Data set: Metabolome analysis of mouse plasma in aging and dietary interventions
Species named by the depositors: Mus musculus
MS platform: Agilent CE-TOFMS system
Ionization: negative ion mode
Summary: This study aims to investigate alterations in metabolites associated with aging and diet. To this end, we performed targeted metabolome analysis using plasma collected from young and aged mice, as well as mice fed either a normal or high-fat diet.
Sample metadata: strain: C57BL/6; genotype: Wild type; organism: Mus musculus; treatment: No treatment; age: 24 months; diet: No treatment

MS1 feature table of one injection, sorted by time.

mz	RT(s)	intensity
118.932	954	1.7e3
58.918	955	3.9e3
60.166	955	6.5e3
94.991	955	1.9e3
61.153	956	2.4e3
61.267	958	2.1e3
163.027	958	1.5e3
60.409	959	4.6e3
179.020	960	3.3e3
92.296	961	3.3e3
294.988	961	2.3e3
118.970	961	1.7e3
194.988	961	2.9e3
61.645	961	1.5e3
120.203	962	6.5e3
58.775	962	4.1e3
118.034	962	1.8e3
121.701	962	1.5e3
167.019	963	3.3e3
89.027	963	1.7e3
60.554	964	3.8e3
120.600	965	3.4e3
121.592	965	1.7e3
62.070	965	1.4e3
58.873	965	4.1e3
92.262	965	3.7e3
137.042	966	2.1e3
72.995	966	1.6e3
62.031	967	2.4e3
117.995	968	1.7e3
61.796	968	1.5e3
61.956	968	1.4e3
60.206	968	6.2e3
118.907	968	1.5e3
61.764	969	1.5e3
92.313	970	3.4e3
92.291	970	3.5e3
92.593	970	1.5e3
66.000	970	1.3e3
60.545	971	3.6e3
194.983	971	3.1e3
77.022	971	1.6e3
121.765	971	1.4e3
60.166	972	6.7e3
144.990	972	2.5e3
61.490	972	1.8e3
344.982	972	1.4e3
60.482	972	3.9e3
194.988	972	3.1e3
118.881	972	1.5e3
92.336	974	3.1e3
696.031	974	1.3e3
120.958	974	2.3e3
118.311	974	2.0e3
61.094	975	3.2e3
120.881	975	2.6e3
61.326	975	2.0e3
61.422	975	1.8e3
118.926	976	1.9e3
121.444	976	1.7e3
344.976	976	1.7e3
123.988	976	1.6e3
58.918	977	4.4e3
118.957	977	1.6e3
58.718	978	4.0e3
62.025	978	2.4e3
682.025	978	1.5e3
121.650	978	1.5e3
141.014	978	1.3e3
120.172	979	7.1e3
92.268	980	4.0e3
58.598	980	3.6e3
58.941	980	4.4e3
146.044	980	3.1e3
61.094	981	3.0e3
60.184	982	6.4e3
118.223	982	2.0e3
61.654	982	1.5e3
77.996	982	4.2e3
120.740	982	3.0e3
62.103	982	1.4e3
120.778	983	2.9e3
61.632	983	1.7e3
92.195	984	4.6e3
92.224	984	4.2e3
121.483	984	1.8e3
117.958	984	1.4e3
194.993	985	3.1e3
123.993	985	1.6e3
124.039	985	1.6e3
60.926	986	2.5e3
60.229	987	6.2e3
94.016	987	4.9e3
58.971	987	4.4e3
77.022	987	1.6e3
92.727	987	1.3e3
60.767	988	3.2e3
61.116	988	2.6e3
120.203	989	6.4e3
92.313	989	3.2e3
194.988	990	3.1e3
294.981	990	2.2e3
118.754	990	1.6e3
61.719	990	1.6e3
60.826	992	2.7e3
120.830	992	2.6e3
124.035	992	1.8e3
61.244	992	2.1e3
120.484	993	4.0e3
121.566	993	1.6e3
58.749	994	4.1e3
61.499	994	1.8e3
121.406	994	2.0e3
92.548	995	1.9e3
118.970	995	1.7e3
61.957	996	1.4e3
60.618	997	3.4e3
92.257	998	4.3e3
124.040	998	1.6e3
58.918	998	4.0e3
122.979	998	3.0e3
389.104	998	2.2e3
61.801	998	1.5e3
77.022	998	1.3e3
195.047	999	3.3e3
150.047	999	1.7e3
92.196	1000	5.5e3
120.874	1000	2.6e3
134.047	1000	2.6e3
118.501	1000	1.8e3
60.717	1001	3.0e3
58.847	1002	4.1e3
196.046	1002	2.6e3
61.545	1002	1.7e3
92.660	1002	1.4e3
194.983	1002	2.9e3
60.790	1003	2.8e3
256.049	1003	2.0e3
121.868	1003	1.3e3
195.052	1004	3.5e3
118.248	1004	1.9e3
118.508	1004	1.8e3
118.907	1004	1.6e3
150.043	1004	1.4e3
58.664	1004	4.0e3
120.958	1004	2.4e3
118.311	1004	2.0e3
120.753	1005	2.9e3
94.018	1006	4.1e3
60.464	1006	3.9e3
122.979	1006	2.4e3
92.313	1006	3.3e3
60.822	1006	2.8e3
61.244	1006	2.1e3
120.172	1007	6.9e3
92.436	1007	2.4e3
106.024	1007	2.0e3
61.408	1007	1.8e3
123.989	1008	1.4e3
73.030	1008	1.4e3
121.970	1008	1.3e3
62.028	1010	2.2e3
65.998	1010	1.4e3
682.026	1010	1.3e3
118.311	1010	2.0e3
120.708	1011	3.1e3
152.063	1011	1.4e3
92.268	1012	3.6e3
118.197	1012	2.0e3
118.933	1012	1.7e3
124.035	1012	1.8e3
118.008	1012	1.7e3
178.058	1013	1.6e3
117.922	1013	1.4e3
60.148	1014	7.2e3
60.677	1014	3.2e3
61.472	1014	1.8e3
118.665	1014	1.7e3
119.930	1014	7.3e3
61.094	1014	2.8e3
106.021	1014	1.8e3
233.069	1015	4.9e3
58.878	1015	4.1e3
144.995	1015	2.5e3
61.344	1015	1.9e3
666.025	1015	1.7e3
60.396	1016	4.5e3
120.753	1016	2.9e3
89.022	1016	1.4e3
60.260	1017	5.7e3
58.937	1017	4.5e3
121.688	1017	1.5e3
118.362	1018	1.8e3
92.190	1018	5.8e3
77.999	1018	3.8e3
60.609	1018	3.4e3
118.615	1018	1.7e3
61.153	1019	2.3e3
121.816	1019	1.4e3
58.811	1020	4.1e3
